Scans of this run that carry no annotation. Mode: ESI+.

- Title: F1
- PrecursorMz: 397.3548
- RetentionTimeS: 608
149.8845 10.42
171.0847 7.82
172.0968 7.17
187.1224 36.16
188.1338 10.42
213.1364 8.47
335.1474 9.12
353.2372 7.82
387.6653 13.35
395.1952 6.51
395.2272 7.82
395.2820 8.80
395.3264 6.51
397.3562 100.00
END

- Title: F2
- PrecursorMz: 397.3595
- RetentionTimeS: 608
123.9441 9.47
131.0755 8.87
146.0990 7.40
173.1046 6.81
174.1878 8.58
185.1090 12.43
187.1216 47.63
188.1277 21.90
201.1372 9.47
210.1288 6.21
261.3250 5.33
315.3036 6.21
334.9379 4.73
394.9762 5.03
395.1847 7.40
395.2281 5.03
395.4058 7.10
397.3541 100.00
END

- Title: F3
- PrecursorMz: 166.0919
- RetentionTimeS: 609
84.0457 8.82
85.0384 9.49
95.0635 9.15
124.0867 100.00
125.0803 7.12
148.0882 7.80
END

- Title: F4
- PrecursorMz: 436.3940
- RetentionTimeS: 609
87.0421 3.91
98.9613 5.26
98.9837 71.14
113.1274 3.91
131.0853 2.83
140.0083 3.91
174.1284 5.67
194.1017 2.56
266.1522 3.51
308.2285 3.51
319.1887 5.26
366.9763 3.10
379.2101 2.16
407.1859 3.10
426.6609 4.72
433.4612 3.24
434.2918 5.53
434.3546 2.83
436.3954 100.00
END

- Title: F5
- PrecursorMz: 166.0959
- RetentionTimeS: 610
83.0603 6.14
124.0870 100.00
125.0715 5.97
149.0790 5.26
166.0967 81.74
END

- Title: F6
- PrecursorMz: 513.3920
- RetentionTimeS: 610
85.1026 4.09
90.9741 3.94
147.0382 23.94
158.1259 3.21
160.0899 2.92
165.0470 3.50
189.1535 3.65
227.1991 3.21
236.0654 3.65
251.1420 3.50
266.2546 3.65
273.2533 2.77
283.2715 5.11
284.1743 2.48
364.2477 4.67
391.2098 4.09
411.3182 9.05
449.1642 2.92
451.2564 2.63
459.9704 4.38
467.4364 2.63
510.2502 3.36
510.3992 4.82
510.4720 2.34
511.3528 6.27
511.4286 2.92
511.4772 3.36
513.3860 100.00
END

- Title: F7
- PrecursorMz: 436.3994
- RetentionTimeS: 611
98.9846 49.27
137.9645 1.90
150.9799 3.47
174.1253 2.53
177.1629 3.05
190.0226 3.58
236.0624 1.90
266.2864 4.63
267.2006 2.53
282.2300 3.47
299.2488 3.05
308.2379 2.00
347.2102 2.42
420.0688 2.21
434.3499 2.00
436.3950 100.00
END

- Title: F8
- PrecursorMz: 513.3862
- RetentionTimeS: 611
85.1029 3.59
104.0705 2.85
118.0923 3.10
133.0829 3.10
147.0393 19.82
189.0992 3.10
211.1973 2.48
229.2176 3.10
229.2767 4.83
242.2910 4.46
257.2665 3.72
286.0763 2.48
309.2473 2.60
359.2320 2.48
442.0650 2.35
449.3843 3.10
451.2157 2.85
466.3921 2.23
494.3800 3.10
495.4863 3.96
508.6963 1.98
510.2053 2.48
510.4160 6.82
510.5858 2.11
511.2462 6.07
511.3669 3.96
511.4102 6.20
511.4594 4.46
513.3896 100.00
END

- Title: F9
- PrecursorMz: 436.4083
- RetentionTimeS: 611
98.9845 100.00
99.1171 3.63
100.9864 8.22
116.9950 5.35
125.1053 4.59
134.0694 4.40
140.0105 3.25
151.9913 5.55
180.9181 4.40
190.0240 3.25
228.1755 4.02
256.2112 3.83
266.1356 7.65
268.1637 3.25
268.2013 4.59
308.2419 4.40
309.2398 4.78
311.2420 3.63
319.1961 6.70
323.0432 4.02
365.2844 3.83
400.1129 3.25
419.3597 3.63
434.2883 4.02
END

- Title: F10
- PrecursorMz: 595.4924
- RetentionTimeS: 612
76.0775 4.08
134.0860 3.90
184.1038 3.15
187.0388 4.08
220.1320 4.27
228.1568 7.60
252.2677 5.01
262.2146 3.52
282.2869 3.52
309.2801 4.45
310.3051 3.52
327.3000 3.52
328.2138 4.64
328.3253 6.30
348.2735 4.45
359.2346 6.68
418.3163 4.82
419.2752 3.15
446.9817 3.34
521.4599 4.64
536.4988 6.49
538.5242 5.38
553.3056 4.27
556.4262 3.15
574.4986 3.15
577.5206 3.71
577.8960 3.52
591.3555 7.42
592.3893 5.01
592.5336 5.94
593.2744 3.71
593.3898 3.52
593.4532 8.91
593.5338 3.71
593.5795 4.27
595.4907 100.00
END

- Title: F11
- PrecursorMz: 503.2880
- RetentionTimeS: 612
169.0676 36.60
198.0826 20.74
230.1140 23.17
295.1961 21.96
321.2389 26.84
336.9781 24.39
415.4297 29.26
432.9971 25.62
451.0222 24.39
457.2804 25.62
464.9739 36.60
500.4583 19.51
501.3347 100.00
501.3994 50.00
END

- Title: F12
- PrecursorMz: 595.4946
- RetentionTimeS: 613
185.1255 2.68
219.1773 2.33
252.2624 2.21
283.0250 2.44
310.3079 3.96
311.2808 2.10
314.2655 3.26
392.2823 2.44
544.4653 2.56
548.3682 3.26
550.9591 2.56
553.3268 2.44
553.4284 3.61
561.4645 2.33
577.5395 2.33
578.5765 1.86
587.9753 2.44
590.2132 2.21
592.4962 7.92
593.3890 3.84
593.4480 5.24
593.5380 1.98
595.4921 100.00
END

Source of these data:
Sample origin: Homo sapiens
Instrument: maXis
Study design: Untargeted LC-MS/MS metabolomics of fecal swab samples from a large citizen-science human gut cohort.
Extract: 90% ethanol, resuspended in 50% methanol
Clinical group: unhealthy (not otherwise specified)
Material: feces
Data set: AmericanGut3K dataset
